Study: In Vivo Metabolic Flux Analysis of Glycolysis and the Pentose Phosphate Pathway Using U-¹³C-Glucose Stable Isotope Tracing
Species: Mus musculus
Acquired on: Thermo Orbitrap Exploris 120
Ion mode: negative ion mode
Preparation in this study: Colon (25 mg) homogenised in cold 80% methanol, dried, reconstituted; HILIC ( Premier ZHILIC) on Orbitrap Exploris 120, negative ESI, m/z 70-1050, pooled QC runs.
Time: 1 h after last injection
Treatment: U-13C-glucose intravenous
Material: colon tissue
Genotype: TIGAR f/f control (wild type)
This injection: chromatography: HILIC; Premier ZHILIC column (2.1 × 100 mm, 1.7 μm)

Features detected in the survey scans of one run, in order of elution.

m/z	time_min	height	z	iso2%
144.9235	5.82	3.4e5	-	-
207.0146	5.82	3.4e5	-	-
234.9551	5.82	1.9e5	-	-
262.9501	5.82	1.9e5	-	-
277.0373	5.82	1.8e5	1	-
522.9539	5.82	5.9e5	1	-
544.9358	5.82	2.0e5	-	-
89.0244	5.83	1.2e6	-	-
440.9509	5.83	3.3e5	-	-
538.9284	5.83	2.0e5	-	-
806.9971	5.83	1.8e5	1	-
323.0286	5.83	1.7e5	-	-
424.9769	5.83	7.5e5	1	-
502.9202	5.83	3.2e5	1	-
189.0516	5.83	2.8e5	-	-
788.0351	5.83	2.3e5	1	-
766.0529	5.83	5.0e5	1	14
112.0516	5.83	4.7e5	-	-
274.8722	5.83	4.0e5	-	-
319.0436	5.83	3.1e5	1	29
480.9723	5.83	2.8e5	-	-
165.0405	5.84	9.5e5	-	-
173.0092	5.84	7.4e5	-	-
482.0096	5.84	7.1e5	-	-
268.9160	5.84	4.8e5	-	-
168.9911	5.84	3.4e5	1	11
363.0478	5.84	2.2e5	-	-
497.9838	5.84	1.9e5	1	-
184.9547	5.84	1.7e5	-	-
725.1088	5.84	1.0e6	1	12
384.0326	5.84	8.4e5	1	-
87.0087	5.84	7.0e5	-	-
747.0907	5.84	3.8e5	1	18
147.0299	5.84	3.1e5	-	-
763.0653	5.84	1.8e5	1	-
192.9114	5.84	1.7e5	-	-
461.9760	5.85	4.0e5	1	-
400.0066	5.85	3.4e5	-	-
435.1191	5.85	3.0e5	1	-
367.0675	5.85	2.0e5	-	-
195.9058	5.85	4.3e5	1	-
272.8832	5.85	3.7e5	-	-
460.0185	5.85	1.8e5	-	-
141.0169	5.86	4.7e5	-	-
96.9601	5.86	4.3e5	-	-
130.0227	5.86	2.8e5	-	-
87.0087	5.86	6.8e5	-	-
134.8947	5.86	5.4e5	-	-
174.0124	5.86	2.1e5	-	-
565.0478	5.87	3.5e5	1	-
86.0329	5.88	6.4e5	-	-
471.0862	5.88	2.8e5	1	-
131.0261	5.88	2.4e5	-	-
234.9137	5.88	1.8e5	-	-
495.1013	5.88	1.7e5	2	-
87.0361	5.88	1.6e5	-	-
387.1174	5.88	8.7e5	1	-
130.0227	5.88	7.4e5	-	-
112.0122	5.88	4.6e5	-	-
302.0647	5.88	1.7e5	-	-
86.0328	5.88	5.6e5	-	-
132.0303	5.89	2.7e5	1	10
221.0601	5.89	2.3e5	1	-
583.0616	5.89	1.8e5	-	-
71.0139	5.89	1.3e6	-	-
135.0210	5.89	1.0e6	-	-
168.9892	5.89	2.1e5	-	-
280.0356	5.90	4.1e5	1	-
178.0721	5.90	2.2e5	-	-
744.1452	5.90	1.8e5	-	-
87.0087	5.90	7.0e5	-	-
112.0517	5.90	4.9e5	-	-
646.1681	5.90	4.2e5	1	-
829.2339	5.90	2.8e5	1	-
791.2781	5.90	2.6e5	-	-
242.0799	5.91	1.3e6	1	-
141.0170	5.91	5.8e5	-	-
179.0561	5.91	3.3e5	-	-
71.0139	5.91	1.3e6	-	-
306.0766	5.91	1.0e6	1	-
608.2121	5.91	5.3e5	1	7
72.9931	5.91	3.4e5	1	-
630.1939	5.91	2.7e5	-	-
88.0404	5.91	2.1e5	-	-
480.1558	5.92	5.7e5	1	8
154.9474	5.92	2.5e5	-	-
122.9853	5.92	1.8e5	-	-
545.1050	5.92	1.6e5	-	-
172.9579	5.92	1.6e5	-	-
134.8946	5.93	4.5e5	-	-
236.9880	5.93	4.2e5	-	-
203.1037	5.93	2.6e5	-	-
192.0231	5.93	9.5e5	-	-
425.0807	5.93	2.0e5	1	-
147.0299	5.94	3.5e5	1	-
536.0688	5.94	2.8e5	1	18
87.0087	5.94	7.9e5	-	-
174.9374	5.94	5.3e5	-	-
165.0405	5.95	1.2e6	-	-
98.9559	5.95	3.8e5	-	-
88.0404	5.95	1.9e5	-	-
118.9986	5.95	1.9e5	-	-
482.1021	5.95	3.1e5	1	-
471.0862	5.95	2.1e5	1	11
156.9268	5.95	2.0e5	-	-
117.9287	5.96	2.1e5	-	-
216.9094	5.96	7.0e5	-	-
252.9148	5.96	3.9e5	-	-
196.8854	5.97	1.1e6	-	-
294.9935	5.97	6.8e5	-	-
134.8947	5.97	6.2e5	-	-
377.9936	5.97	5.4e5	-	-
259.8394	5.97	4.5e5	-	-
196.9233	5.97	4.4e5	-	-
179.8826	5.97	2.6e5	-	-
280.0262	5.97	1.9e5	-	-
97.9595	5.97	2.5e5	-	-
207.0146	5.97	1.9e5	-	-
293.9971	5.97	1.7e5	-	-
117.9287	5.97	2.3e5	-	-
212.0329	5.97	1.7e5	-	-
112.0517	5.98	5.4e5	-	-
71.0139	5.98	5.8e5	-	-
134.8947	5.98	5.5e5	-	-
358.9477	5.98	5.4e5	1	10
313.0041	5.98	4.6e5	-	-
195.9058	5.98	4.3e5	-	-
265.0426	5.98	3.3e5	-	-
272.8832	5.98	3.0e5	-	-
357.9933	5.98	1.7e5	-	-
173.0092	5.99	8.9e5	-	-
231.1351	5.99	2.8e5	-	-
262.0325	5.99	1.8e5	-	-
96.9696	5.99	1.3e6	-	-
196.8949	5.99	1.2e6	-	-
711.0381	5.99	4.1e5	1	-
274.8723	5.99	3.1e5	-	-
363.0100	5.99	2.6e5	-	-
641.9111	6.00	2.1e5	-	-
287.9211	6.00	1.7e5	-	-
689.0544	6.01	1.1e6	1	6
282.9531	6.01	6.5e5	1	-
284.9110	6.01	6.3e5	-	-
209.0303	6.01	4.2e5	-	-
262.9630	6.01	2.2e5	-	-
329.0280	6.01	2.1e5	-	-
603.9563	6.01	1.1e6	-	-
187.9957	6.01	8.1e5	-	-
244.9524	6.01	2.9e5	-	-
591.0847	6.01	2.8e5	1	-
166.9751	6.01	2.2e5	-	-
594.0955	6.01	1.7e5	-	-
243.0180	6.02	7.4e5	1	-
298.1297	6.02	1.8e5	-	-
588.0750	6.02	1.4e6	1	23
562.9059	6.02	8.8e5	1	-
235.9737	6.02	4.1e5	-	-
118.9986	6.02	3.8e5	-	-
561.9079	6.02	3.4e5	-	-
158.9391	6.02	3.0e5	-	-
126.4981	6.02	3.0e5	-	-
120.0316	6.02	2.7e5	-	-
789.9470	6.02	2.5e5	2	-
605.9137	6.02	2.3e5	-	-
146.0459	6.02	1.8e5	-	-
195.0331	6.02	1.7e5	-	-
280.9493	6.02	1.7e5	-	-
518.4765	6.02	1.6e5	-	-
202.0788	6.02	1.1e6	1	-
524.9617	6.02	1.1e6	1	-
201.0255	6.02	1.0e6	1	16
392.9033	6.02	9.2e5	1	12
511.0052	6.02	7.7e5	-	-
527.9580	6.02	7.4e5	1	12
781.4580	6.02	5.1e5	1	-
410.9139	6.02	4.2e5	1	15
201.0710	6.02	3.7e5	-	-
408.0116	6.02	3.6e5	-	-
523.9901	6.02	2.8e5	-	-
158.9257	6.02	2.7e5	-	-
158.9234	6.02	2.1e5	-	-
100.9880	6.02	1.7e5	-	-
1034.9547	6.03	6.7e5	1	31
525.4638	6.03	3.0e5	2	-
264.4740	6.03	2.6e5	-	-
798.9306	6.03	2.3e5	-	-
534.4476	6.03	1.7e5	-	-
604.9604	6.03	1.7e5	-	-
203.0866	6.03	6.6e5	-	-
547.9449	6.03	4.7e5	-	-
789.4464	6.03	4.6e5	1	10
179.0561	6.03	3.2e5	-	-
566.9585	6.03	3.0e5	1	-
607.9242	6.03	1.7e5	-	-
517.9734	6.04	5.3e5	-	-
1042.9439	6.04	2.5e5	1	-
512.0081	6.04	1.8e5	-	-
609.9607	6.04	2.1e5	1	-
417.0170	6.04	2.0e5	-	-
583.9654	6.04	2.0e5	-	-
196.0365	6.04	1.9e5	-	-
792.4506	6.04	1.8e5	2	-
201.0255	6.05	7.9e5	-	-
535.9527	6.05	3.4e5	-	-
781.9594	6.05	3.1e5	-	-
800.4375	6.05	2.0e5	2	-
482.9610	6.05	1.7e5	-	-
543.9446	6.06	1.1e6	1	-
168.9893	6.06	3.3e5	-	-
178.8842	6.06	2.6e5	-	-
302.0647	6.06	1.9e5	-	-
549.9525	6.06	3.9e5	1	-
625.9344	6.06	3.3e5	1	-
197.8950	6.06	2.0e5	-	-
196.8949	6.06	1.4e6	-	-
274.8722	6.06	4.6e5	1	-
711.0384	6.06	2.3e5	-	-
346.0558	6.06	2.1e5	-	-
625.9481	6.07	2.2e5	-	-
302.0518	6.07	2.1e5	-	-
565.9262	6.07	2.6e5	-	-
216.8538	6.07	1.9e5	-	-
87.0087	6.08	8.2e5	-	-
788.0024	6.08	3.4e5	1	-
313.0041	6.08	3.1e5	-	-
398.9555	6.08	2.0e5	-	-
579.0191	6.08	1.8e5	-	-
318.9892	6.08	6.9e5	1	-
436.9250	6.08	2.6e5	1	-
414.9771	6.08	1.8e5	-	-
561.0085	6.08	1.8e5	-	-
336.9998	6.09	1.0e6	1	-
445.0158	6.09	2.4e5	1	-
541.0341	6.09	1.9e5	-	-
241.0595	6.09	6.8e5	-	-
378.9813	6.09	3.1e5	-	-
341.0255	6.09	2.4e5	-	-
263.0415	6.09	1.6e5	-	-
134.8947	6.10	5.1e5	-	-
318.0943	6.10	2.2e5	-	-
135.0299	6.10	4.9e5	-	-
141.0170	6.10	3.9e5	-	-
229.0466	6.10	2.4e5	-	-
314.9654	6.10	1.8e5	-	-
236.9880	6.11	4.9e5	1	8
402.0807	6.11	3.5e5	1	-
96.9696	6.11	9.9e5	-	-
275.0885	6.11	1.0e6	1	12
146.0459	6.11	1.7e5	-	-
176.8953	6.12	2.3e5	-	-
184.9857	6.12	9.0e5	1	4
195.9058	6.12	7.4e5	-	-
71.0139	6.12	6.5e5	1	4
134.8947	6.12	6.4e5	-	-
272.8832	6.12	6.1e5	-	-
226.9419	6.12	3.7e5	-	-
621.0376	6.12	3.3e5	1	-
236.9528	6.12	2.1e5	-	-
174.9469	6.12	1.9e5	-	-
417.0243	6.13	2.4e5	-	-
196.8949	6.14	3.7e5	-	-
192.9114	6.14	2.9e5	-	-
187.9958	6.14	2.2e5	-	-
154.9751	6.14	2.1e5	-	-
141.0170	6.15	4.2e5	-	-
136.8917	6.15	2.1e5	-	-
289.0678	6.15	1.6e6	1	2
96.9696	6.15	8.6e5	-	-
132.0303	6.15	2.4e5	-	-
388.9930	6.15	7.8e5	1	-
168.0302	6.15	4.2e5	-	-
155.0462	6.15	2.1e5	-	-
311.0498	6.15	1.9e5	-	-
227.0674	6.15	1.8e5	-	-
96.0091	6.15	1.7e5	-	-
119.0170	6.16	1.7e5	-	-
425.0807	6.16	9.3e5	1	11
87.0087	6.16	7.0e5	-	-
285.0729	6.16	3.9e5	1	-
134.8947	6.17	5.7e5	-	-
154.9474	6.17	4.1e5	-	-
423.9930	6.17	3.1e5	1	-
247.0572	6.17	2.5e5	-	-
511.0654	6.17	1.9e5	1	-
229.0466	6.17	6.8e5	1	-
650.1558	6.17	2.2e5	1	-
88.0404	6.17	1.7e5	-	-
96.9601	6.18	5.2e5	-	-
360.0483	6.18	2.7e5	1	-
112.0517	6.19	4.5e5	-	-
168.9894	6.19	2.8e5	-	-
87.0087	6.20	7.2e5	-	-
195.9058	6.20	6.9e5	-	-
117.9287	6.20	3.8e5	-	-
116.0071	6.20	3.3e5	-	-
196.9943	6.20	2.0e5	-	-
134.8947	6.20	6.0e5	-	-
172.9579	6.20	3.4e5	-	-
420.0914	6.20	1.7e5	-	-
89.0244	6.21	5.6e5	-	-
154.9474	6.21	5.0e5	-	-
141.0169	6.21	4.5e5	-	-
88.0404	6.21	1.8e5	-	-
176.8953	6.22	2.2e5	-	-
261.0728	6.22	9.4e5	1	-
191.0138	6.22	1.6e5	-	-
275.0885	6.23	2.1e5	1	-
173.0092	6.23	1.2e6	-	-
87.0087	6.23	9.0e5	-	-
89.0244	6.24	6.0e5	-	-
764.0502	6.24	6.8e5	1	8
780.0244	6.24	3.0e5	1	17
82.4525	6.25	1.9e5	-	-
191.0232	6.25	4.2e5	-	-
147.0299	6.25	3.0e5	-	-
293.9972	6.25	2.7e5	-	-
372.9707	6.25	2.7e5	-	-
195.0331	6.25	2.0e5	-	-
184.9857	6.25	8.1e5	-	-
173.0092	6.26	1.3e6	-	-
395.0878	6.26	5.2e5	1	-
542.9280	6.27	1.5e6	1	5
284.9110	6.27	6.0e5	-	-
526.9251	6.27	4.5e5	1	-
184.9547	6.27	3.5e5	-	-
274.8722	6.27	3.1e5	-	-
524.9173	6.27	3.0e5	1	55
966.9293	6.27	2.5e5	1	-
486.9747	6.27	2.3e5	-	-
580.9294	6.27	2.3e5	1	-
337.0405	6.27	2.0e5	-	-
174.9374	6.27	2.0e5	-	-
96.9601	6.27	1.2e6	-	-
294.9935	6.27	9.9e5	-	-
520.9174	6.27	9.7e5	1	8
564.9518	6.27	9.7e5	1	14
201.0255	6.27	5.7e5	-	-
493.9459	6.27	5.2e5	2	-
381.0482	6.27	4.8e5	1	-
112.0517	6.27	4.7e5	-	-
251.9617	6.27	2.0e5	2	-
512.9258	6.27	1.7e5	-	-
542.8995	6.28	3.4e5	-	-
602.9076	6.28	2.1e5	-	-
501.9347	6.28	2.0e5	-	-
586.9339	6.28	2.0e5	-	-
191.0143	6.28	1.7e5	-	-
323.0287	6.29	2.4e5	-	-
87.0087	6.29	1.0e6	-	-
140.9650	6.29	2.4e5	-	-
216.8538	6.29	2.2e5	-	-
858.9552	6.29	1.6e5	-	-
191.0142	6.29	1.9e5	-	-
836.9729	6.30	2.2e5	1	-
610.1131	6.30	1.6e5	1	-
173.0092	6.31	1.5e6	-	-
450.9720	6.31	1.2e6	1	5
112.0122	6.31	1.1e6	-	-
96.9601	6.31	1.1e6	-	-
87.0087	6.31	1.1e6	-	-
538.9975	6.31	4.0e5	1	-
430.9817	6.31	3.7e5	-	-
265.1479	6.31	3.1e5	-	-
412.9713	6.31	2.7e5	-	-
530.9071	6.31	2.7e5	1	-
450.9354	6.31	2.1e5	-	-
750.9810	6.31	2.7e5	-	-
456.9895	6.31	2.3e5	-	-
78.5578	6.31	2.2e5	-	-
390.9603	6.32	1.1e6	1	9
728.9986	6.32	8.5e5	1	-
744.9726	6.32	4.4e5	1	14
273.0381	6.32	4.2e5	1	-
472.9634	6.32	2.4e5	-	-
766.9545	6.32	2.3e5	-	-
72.4500	6.32	2.1e5	-	-
1006.0577	6.32	1.6e5	-	-
184.9857	6.32	4.9e5	-	-
520.9868	6.32	4.8e5	1	-
627.0134	6.32	3.5e5	1	27
325.5196	6.33	1.3e6	2	-
96.9696	6.33	8.9e5	-	-
148.9645	6.33	6.2e5	-	-
134.0472	6.33	3.7e5	-	-
194.9003	6.33	1.7e5	-	-
115.0037	6.33	1.2e6	-	-
226.9419	6.33	1.1e6	-	-
178.8843	6.33	9.5e5	-	-
674.0285	6.33	6.7e5	1	8
273.0018	6.33	5.8e5	1	25
269.9105	6.33	4.0e5	-	-
336.0508	6.33	4.0e5	1	-
272.0889	6.33	3.5e5	1	-
372.9269	6.33	3.1e5	1	23
690.0028	6.33	2.8e5	1	-
640.1400	6.33	2.6e5	1	-
796.0289	6.33	2.3e5	1	-
248.8898	6.33	2.0e5	-	-
257.9923	6.33	1.9e5	-	-
266.9004	6.34	1.4e6	1	5
